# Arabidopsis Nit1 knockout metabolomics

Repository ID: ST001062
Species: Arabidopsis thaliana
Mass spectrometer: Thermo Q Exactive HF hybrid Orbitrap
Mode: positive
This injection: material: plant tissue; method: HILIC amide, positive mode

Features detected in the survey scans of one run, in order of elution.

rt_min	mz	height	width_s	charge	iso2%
1.44	279.1376	5.4e6	2	1	4
1.44	388.2545	4.0e6	3	1	3
1.44	149.0745	3.9e6	3	1	5
1.44	125.0711	1.4e6	3	1	-
1.44	261.1270	1.3e6	3	1	-
1.44	61.0399	1.2e6	15	-	-
1.44	259.0482	9.8e5	3	-	-
1.44	176.0708	8.8e5	3	1	-
1.44	332.3315	8.6e5	2	1	-
1.45	89.0710	6.2e6	2	1	-
1.45	89.0598	8.6e5	2	-	-
1.46	168.1232	5.4e6	3	1	-
1.46	88.0758	4.0e6	6	-	-
1.46	189.0526	8.5e5	2	-	-
1.46	79.0213	6.9e6	3	1	7
1.46	118.0652	2.1e6	13	-	-
1.46	128.0707	1.4e6	2	1	-
1.46	102.0551	1.0e6	2	-	-
1.47	432.2807	1.7e6	4	1	-
1.47	229.0377	1.6e6	3	1	8
1.47	213.0638	1.1e6	3	-	-
1.48	181.0973	1.3e6	3	1	-
1.48	476.3070	8.0e5	5	1	-
1.49	102.0551	1.0e6	2	1	-
1.49	123.0547	1.4e6	3	-	-
1.52	118.0863	2.2e6	2	1	-
1.52	284.3314	8.9e5	3	1	-
1.52	102.0551	8.4e5	23	1	-
1.53	252.0183	2.5e6	4	1	15
1.53	92.0370	1.4e6	3	-	-
1.56	61.0399	1.2e6	8	-	-
1.59	102.0373	3.8e6	2	1	4
1.59	410.1306	1.3e6	5	1	9
1.59	92.0370	1.1e6	2	1	-
1.59	106.0500	8.1e5	3	-	-
1.61	88.0758	3.9e6	6	-	-
1.62	174.1127	1.4e6	3	1	-
1.62	195.1230	1.2e6	9	1	-
1.63	145.0762	2.2e6	2	-	-
1.63	116.0709	1.5e6	4	1	-
1.63	191.0817	5.0e6	3	1	-
1.65	126.0551	1.7e6	4	1	-
1.65	121.0398	1.1e6	1	-	-
1.66	103.9556	2.7e6	3	-	-
1.66	104.0707	2.5e6	3	1	-
1.66	121.9663	2.3e6	3	-	-
1.66	105.9539	1.3e6	3	-	-
1.66	123.9645	9.5e5	3	-	-
1.67	61.0399	1.3e6	5	-	-
1.67	137.0632	8.1e5	2	-	-
1.67	170.1177	4.4e6	12	-	-
1.67	470.2027	9.3e5	4	1	-
1.68	139.0504	5.4e6	6	1	-
1.68	146.0636	5.2e6	4	-	-
1.68	151.0789	4.0e6	2	1	4
1.68	121.0398	3.2e6	5	1	-
1.68	118.0652	1.8e6	3	-	-
1.68	92.0370	1.0e6	2	-	-
1.68	106.0500	8.0e5	5	-	-
1.70	123.0476	1.2e6	3	-	-
1.70	118.0653	1.8e6	2	-	-
1.70	126.0551	1.1e6	6	-	-
1.72	322.0925	1.7e6	5	1	-
1.73	96.0445	1.3e6	3	1	-
1.73	308.1244	1.0e6	3	1	-
1.74	214.2531	3.4e6	3	1	-
1.75	146.0636	5.1e6	2	-	-
1.75	230.2482	1.6e6	2	1	-
1.75	61.0399	1.3e6	8	-	-
1.75	238.0996	1.1e6	3	1	29
1.76	121.0398	1.6e6	3	-	-
1.79	118.0653	1.8e6	8	-	-
1.80	128.0707	8.6e5	2	1	-
1.80	146.0636	4.9e6	8	-	-
1.80	130.0500	1.7e6	2	-	-
1.80	92.0370	1.1e6	2	-	-
1.82	206.1212	2.5e6	3	1	5
1.84	122.0966	8.0e5	3	-	-
1.87	118.0653	1.8e6	2	-	-
1.88	387.2019	1.0e6	4	1	-
1.88	137.0632	3.2e6	1	-	-
1.88	813.2585	9.5e5	7	1	12
1.89	144.9823	4.4e6	5	-	-
1.90	119.0527	1.4e6	2	1	-
1.91	102.0551	8.6e5	9	-	-
1.92	122.0966	2.2e6	1	-	-
1.92	119.0527	1.3e6	3	1	-
1.93	88.0758	3.6e6	2	-	-
1.95	122.0966	5.2e6	3	1	-
1.95	146.0635	4.5e6	35	-	-
1.95	282.1551	2.0e6	3	1	-
1.95	303.1344	1.4e6	5	1	-
1.95	829.2325	1.3e6	8	1	20
1.95	369.1184	1.1e6	5	1	-
1.95	210.0975	1.8e6	4	1	-
1.95	235.1807	1.1e6	3	1	-
1.98	535.1817	4.6e6	6	1	6
1.98	808.3031	4.3e6	7	1	12
1.98	130.0500	1.6e6	8	-	-
1.98	168.0657	1.2e6	20	-	-
